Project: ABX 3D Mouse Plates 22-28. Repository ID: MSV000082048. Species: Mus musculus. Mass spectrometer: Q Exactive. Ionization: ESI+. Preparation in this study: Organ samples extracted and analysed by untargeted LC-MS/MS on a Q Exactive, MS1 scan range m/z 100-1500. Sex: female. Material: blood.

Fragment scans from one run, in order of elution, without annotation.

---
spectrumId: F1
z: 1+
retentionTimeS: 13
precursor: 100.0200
peakList:
  - {mz: 82.0138, intensity: 999}
  - {mz: 59.9409, intensity: 982}
  - {mz: 58.9982, intensity: 671}
  - {mz: 77.0085, intensity: 412}
  - {mz: 58.9331, intensity: 375}
  - {mz: 59.9307, intensity: 197}
  - {mz: 88.0042, intensity: 156}
  - {mz: 58.9538, intensity: 96}
  - {mz: 75.9355, intensity: 85}
  - {mz: 57.9352, intensity: 85}
  - {mz: 83.0144, intensity: 72}
  - {mz: 95.0189, intensity: 65}
  - {mz: 89.0014, intensity: 57}
  - {mz: 59.9990, intensity: 51}
  - {mz: 84.0808, intensity: 50}
  - {mz: 97.0092, intensity: 44}
  - {mz: 72.9374, intensity: 37}
  - {mz: 93.9460, intensity: 36}
  - {mz: 78.0093, intensity: 31}

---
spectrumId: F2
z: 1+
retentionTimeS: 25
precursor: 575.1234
peakList:
  - {mz: 307.0423, intensity: 999}
  - {mz: 174.0384, intensity: 954}
  - {mz: 306.0808, intensity: 891}
  - {mz: 159.0277, intensity: 469}
  - {mz: 175.0023, intensity: 168}
  - {mz: 307.0752, intensity: 124}
  - {mz: 291.0689, intensity: 91}
  - {mz: 175.0219, intensity: 79}
  - {mz: 175.0425, intensity: 72}

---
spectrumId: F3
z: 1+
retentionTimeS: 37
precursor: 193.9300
peakList:
  - {mz: 135.0439, intensity: 999}
  - {mz: 188.9243, intensity: 295}
  - {mz: 58.0656, intensity: 254}
  - {mz: 193.9300, intensity: 200}
  - {mz: 170.9139, intensity: 122}
  - {mz: 84.9596, intensity: 47}
  - {mz: 107.0491, intensity: 39}

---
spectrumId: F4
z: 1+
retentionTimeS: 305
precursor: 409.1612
peakList:
  - {mz: 409.1617, intensity: 999}
  - {mz: 80.9478, intensity: 65}

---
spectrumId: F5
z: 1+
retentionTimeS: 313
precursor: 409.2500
peakList:
  - {mz: 409.2549, intensity: 999}
  - {mz: 80.9481, intensity: 199}
  - {mz: 349.4147, intensity: 55}
  - {mz: 318.9944, intensity: 49}

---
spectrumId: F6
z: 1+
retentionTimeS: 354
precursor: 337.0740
peakList:
  - {mz: 337.0733, intensity: 999}
  - {mz: 232.9281, intensity: 76}
  - {mz: 317.2448, intensity: 76}
  - {mz: 254.1765, intensity: 69}
  - {mz: 191.9428, intensity: 65}
  - {mz: 63.0264, intensity: 54}

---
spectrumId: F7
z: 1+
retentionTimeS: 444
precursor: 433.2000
peakList:
  - {mz: 169.0260, intensity: 999}
  - {mz: 359.1676, intensity: 866}
  - {mz: 112.9996, intensity: 391}
  - {mz: 357.1502, intensity: 77}
  - {mz: 360.1698, intensity: 76}
  - {mz: 72.9374, intensity: 69}
  - {mz: 310.0507, intensity: 60}
  - {mz: 419.4098, intensity: 58}
  - {mz: 306.8016, intensity: 52}

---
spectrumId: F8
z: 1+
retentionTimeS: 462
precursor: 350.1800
peakList:
  - {mz: 309.1503, intensity: 999}
  - {mz: 327.1615, intensity: 871}
  - {mz: 307.1350, intensity: 479}
  - {mz: 305.1194, intensity: 96}
  - {mz: 328.1649, intensity: 64}
  - {mz: 319.9909, intensity: 61}
  - {mz: 288.3044, intensity: 58}
  - {mz: 308.1492, intensity: 56}
  - {mz: 72.9415, intensity: 54}
  - {mz: 287.0995, intensity: 52}
  - {mz: 287.1411, intensity: 52}
  - {mz: 84.9771, intensity: 49}
  - {mz: 52.9856, intensity: 46}
  - {mz: 72.9375, intensity: 45}

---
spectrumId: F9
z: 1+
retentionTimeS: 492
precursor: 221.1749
peakList:
  - {mz: 156.9695, intensity: 999}
  - {mz: 138.9586, intensity: 502}
  - {mz: 90.9765, intensity: 250}
  - {mz: 113.9636, intensity: 120}
  - {mz: 81.0188, intensity: 108}
  - {mz: 168.1234, intensity: 77}
  - {mz: 162.1017, intensity: 72}
  - {mz: 214.8375, intensity: 70}
  - {mz: 110.9021, intensity: 69}
  - {mz: 91.9085, intensity: 66}
  - {mz: 163.0758, intensity: 65}
  - {mz: 96.0365, intensity: 62}
  - {mz: 56.9928, intensity: 53}

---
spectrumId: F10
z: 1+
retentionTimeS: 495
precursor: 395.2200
peakList:
  - {mz: 331.1774, intensity: 999}
  - {mz: 349.1882, intensity: 656}
  - {mz: 189.0053, intensity: 575}
  - {mz: 174.9900, intensity: 556}
  - {mz: 173.0108, intensity: 529}
  - {mz: 313.1669, intensity: 389}
  - {mz: 177.0056, intensity: 326}
  - {mz: 158.9949, intensity: 324}
  - {mz: 116.9718, intensity: 300}
  - {mz: 116.9846, intensity: 230}
  - {mz: 187.0264, intensity: 229}
  - {mz: 185.0099, intensity: 216}
  - {mz: 145.0161, intensity: 211}
  - {mz: 203.0220, intensity: 197}
  - {mz: 131.0003, intensity: 193}
  - {mz: 170.9951, intensity: 187}
  - {mz: 367.1980, intensity: 159}
  - {mz: 181.0522, intensity: 157}
  - {mz: 209.0833, intensity: 155}
  - {mz: 199.0267, intensity: 136}
  - {mz: 191.0210, intensity: 126}
  - {mz: 143.0002, intensity: 125}
  - {mz: 167.0368, intensity: 124}
  - {mz: 332.1812, intensity: 116}
  - {mz: 195.0677, intensity: 113}
  - {mz: 354.1945, intensity: 65}
  - {mz: 157.0155, intensity: 62}
  - {mz: 169.0522, intensity: 62}
  - {mz: 330.1836, intensity: 59}
  - {mz: 348.1916, intensity: 49}
  - {mz: 153.0203, intensity: 42}
  - {mz: 201.0416, intensity: 41}
  - {mz: 372.2036, intensity: 40}
  - {mz: 227.0568, intensity: 37}
  - {mz: 213.0414, intensity: 35}
  - {mz: 159.0312, intensity: 33}

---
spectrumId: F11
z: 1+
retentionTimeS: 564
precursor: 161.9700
peakList:
  - {mz: 136.1804, intensity: 999}
  - {mz: 141.9897, intensity: 950}
  - {mz: 82.0476, intensity: 867}

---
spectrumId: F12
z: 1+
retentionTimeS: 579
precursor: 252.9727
peakList:
  - {mz: 115.9642, intensity: 999}
  - {mz: 133.9743, intensity: 290}
  - {mz: 229.9567, intensity: 135}
  - {mz: 202.0621, intensity: 58}
  - {mz: 95.9057, intensity: 57}

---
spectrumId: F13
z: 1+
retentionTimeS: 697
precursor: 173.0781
peakList:
  - {mz: 173.0783, intensity: 999}
  - {mz: 118.9672, intensity: 84}
  - {mz: 59.0496, intensity: 64}
  - {mz: 114.9987, intensity: 52}

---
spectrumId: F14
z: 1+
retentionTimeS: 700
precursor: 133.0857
peakList:
  - {mz: 89.0597, intensity: 999}
  - {mz: 89.0020, intensity: 739}
  - {mz: 64.9276, intensity: 693}
  - {mz: 123.9645, intensity: 643}
  - {mz: 98.0075, intensity: 479}
  - {mz: 118.9669, intensity: 128}
  - {mz: 117.9595, intensity: 121}
  - {mz: 133.0850, intensity: 105}
  - {mz: 99.0059, intensity: 95}
  - {mz: 59.9307, intensity: 94}
  - {mz: 90.0007, intensity: 80}
  - {mz: 85.8902, intensity: 58}

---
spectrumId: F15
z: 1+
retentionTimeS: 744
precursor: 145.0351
peakList:
  - {mz: 122.0192, intensity: 999}
  - {mz: 121.9661, intensity: 551}
  - {mz: 84.9598, intensity: 113}
  - {mz: 62.9294, intensity: 77}
  - {mz: 97.0078, intensity: 59}
  - {mz: 103.9553, intensity: 49}
  - {mz: 118.9675, intensity: 37}
  - {mz: 104.0087, intensity: 35}
  - {mz: 90.9476, intensity: 33}
  - {mz: 126.9553, intensity: 31}
